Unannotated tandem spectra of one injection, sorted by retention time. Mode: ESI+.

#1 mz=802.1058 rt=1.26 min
181.086;100 / 183.101;45 / 182.089;16 / 644.009;10 / 622.035;3

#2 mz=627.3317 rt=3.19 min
624.034;100 / 567.297;84 / 181.051;27 / 625.037;22 / 568.300;17 / 182.053;8 / 560.022;7 / 542.016;7 / 569.312;5 / 479.996;5
624.231;5 / 183.056;5 / 325.086;4

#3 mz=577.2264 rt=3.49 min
577.226;100 / 337.107;11 / 267.158;5

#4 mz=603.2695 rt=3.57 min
415.166;100 / 227.061;53 / 245.071;48 / 263.082;26 / 416.169;21 / 228.065;6 / 246.075;5 / 417.168;4 / 264.085;3 / 209.051;2

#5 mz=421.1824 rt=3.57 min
233.077;100 / 167.071;42 / 383.166;21 / 234.082;16 / 337.163;14 / 205.085;11 / 231.056;9 / 249.063;9 / 384.170;7 / 223.093;6
245.068;6 / 187.075;5 / 365.153;5 / 215.066;5

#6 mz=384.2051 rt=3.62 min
384.204;100 / 140.954;15 / 382.199;14 / 123.081;14

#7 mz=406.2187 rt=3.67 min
406.218;100 / 405.260;9

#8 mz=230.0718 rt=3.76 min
105.035;100 / 160.993;85 / 179.003;64 / 197.014;30 / 149.062;26 / 147.985;17 / 77.041;13 / 145.020;13 / 215.026;12 / 165.997;8
106.037;7 / 117.002;6 / 184.007;5 / 95.053;5 / 163.032;4 / 100.993;4 / 150.067;4 / 198.019;4

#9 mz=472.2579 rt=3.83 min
472.259;100 / 263.127;6 / 469.242;6 / 135.006;5 / 144.078;5

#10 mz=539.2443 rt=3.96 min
539.246;100 / 477.247;36 / 395.213;11 / 478.247;9 / 395.175;5

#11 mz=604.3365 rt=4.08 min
604.338;100 / 337.104;5

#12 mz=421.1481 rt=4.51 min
421.149;100 / 419.243;11 / 258.986;4 / 335.184;4

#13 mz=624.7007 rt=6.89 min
622.028;100 / 623.031;18 / 540.007;12 / 624.698;7 / 558.018;4 / 477.991;4 / 393.973;3 / 475.994;2

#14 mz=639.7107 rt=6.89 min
639.710;100 / 343.224;18 / 338.211;13 / 637.369;7 / 337.203;6 / 595.346;6 / 320.201;6 / 319.200;6 / 637.695;4 / 638.034;4
355.218;4 / 371.162;3 / 596.017;3 / 393.209;3 / 166.095;2 / 637.983;2 / 451.242;2 / 366.138;2

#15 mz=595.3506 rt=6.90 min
595.348;100 / 593.681;6 / 593.343;6 / 133.087;4 / 247.205;2 / 177.115;2 / 407.207;2 / 592.396;2 / 451.240;1 / 166.092;1
293.211;1 / 89.061;1 / 573.328;1 / 343.227;1 / 271.152;1 / 337.201;1 / 124.082;1 / 551.309;1

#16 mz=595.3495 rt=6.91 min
595.348;100 / 593.343;9 / 593.670;4 / 133.087;4 / 144.079;2 / 177.112;2 / 592.415;2 / 287.150;2 / 375.199;1 / 397.214;1
593.409;1 / 319.202;1 / 209.121;1 / 321.241;1 / 339.165;1 / 495.251;1 / 551.307;1 / 419.239;1

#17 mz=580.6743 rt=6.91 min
580.673;100 / 578.363;16 / 578.866;12 / 578.663;8 / 579.001;7 / 144.078;2 / 177.113;2 / 451.231;2 / 89.064;2 / 271.158;1
407.203;1 / 133.088;1 / 73.030;1 / 121.065;1 / 551.974;1 / 233.068;1 / 319.191;1

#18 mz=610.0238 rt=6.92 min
610.023;100 / 607.428;37 / 606.426;32 / 608.014;9 / 133.089;7 / 608.426;6 / 565.994;6 / 566.335;5 / 566.662;4 / 608.372;3
343.224;3 / 495.264;3 / 89.063;3 / 337.208;3

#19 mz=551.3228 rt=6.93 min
551.322;100 / 549.652;10 / 549.314;9 / 121.066;4 / 133.086;3 / 124.083;3 / 147.082;2 / 177.112;2 / 221.146;2 / 451.238;2
89.060;2 / 319.194;1 / 146.099;1 / 165.091;1 / 243.121;1 / 419.229;1 / 166.093;1 / 408.220;1

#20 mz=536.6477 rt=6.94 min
536.646;100 / 534.338;38 / 534.840;31 / 534.974;16 / 534.642;11 / 71.088;3 / 102.070;3 / 243.123;3 / 451.227;3 / 147.085;2
419.223;2 / 507.281;2 / 343.221;2 / 133.088;2 / 407.203;2 / 89.061;2 / 121.069;2 / 144.079;2

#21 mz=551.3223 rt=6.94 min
551.321;100 / 549.315;17 / 549.650;9 / 233.068;3 / 89.063;3 / 451.237;3 / 375.205;2 / 73.031;2 / 427.223;2 / 515.273;2
218.109;2 / 548.301;2 / 113.132;2

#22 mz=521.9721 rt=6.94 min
521.970;100 / 519.375;21 / 519.961;20 / 520.301;16 / 490.307;6 / 89.062;6 / 339.290;6 / 133.087;4 / 407.204;4 / 184.075;4
493.264;3 / 177.118;3 / 441.241;3 / 121.064;3 / 183.102;3 / 144.078;3 / 233.070;3 / 340.297;3

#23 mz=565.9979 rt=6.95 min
565.997;100 / 563.405;70 / 562.400;37 / 534.337;16 / 563.993;16 / 521.969;9 / 564.404;8 / 564.350;8

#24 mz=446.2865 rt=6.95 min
446.285;100 / 443.296;16 / 401.170;6 / 189.047;4

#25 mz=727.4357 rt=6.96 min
727.435;100 / 133.087;3 / 247.210;2 / 724.414;1 / 87.047;1 / 724.935;1 / 89.063;1 / 684.382;1 / 177.115;1 / 121.068;1
291.237;1 / 163.112;1

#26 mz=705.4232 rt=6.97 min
705.421;100 / 133.087;2 / 89.061;1 / 247.206;1 / 702.413;1 / 121.067;1 / 365.136;1 / 177.114;1 / 703.427;1 / 291.234;1
702.910;1 / 144.078;1

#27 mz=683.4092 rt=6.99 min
683.408;100 / 133.088;2 / 89.062;1 / 680.407;1 / 121.065;1 / 257.146;1 / 681.401;1 / 177.113;1 / 239.134;1 / 680.901;1
247.207;1 / 343.220;1 / 385.183;1

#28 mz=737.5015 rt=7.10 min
737.502;100 / 734.439;4 / 734.940;2 / 735.448;2 / 385.179;1 / 675.476;1 / 735.951;1

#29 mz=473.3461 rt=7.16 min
473.346;100 / 381.321;1 / 427.328;1

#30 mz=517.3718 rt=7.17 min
517.372;100 / 515.357;1 / 385.180;1 / 395.130;1 / 177.112;1 / 436.159;1

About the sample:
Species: Homo sapiens
MS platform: maXis
Study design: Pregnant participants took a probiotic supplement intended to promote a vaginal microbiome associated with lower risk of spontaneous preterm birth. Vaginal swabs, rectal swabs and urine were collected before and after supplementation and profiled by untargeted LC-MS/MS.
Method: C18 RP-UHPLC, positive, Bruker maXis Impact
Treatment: after probiotic supplement
Clinical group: pregnant
Material: vaginal swab
Dataset: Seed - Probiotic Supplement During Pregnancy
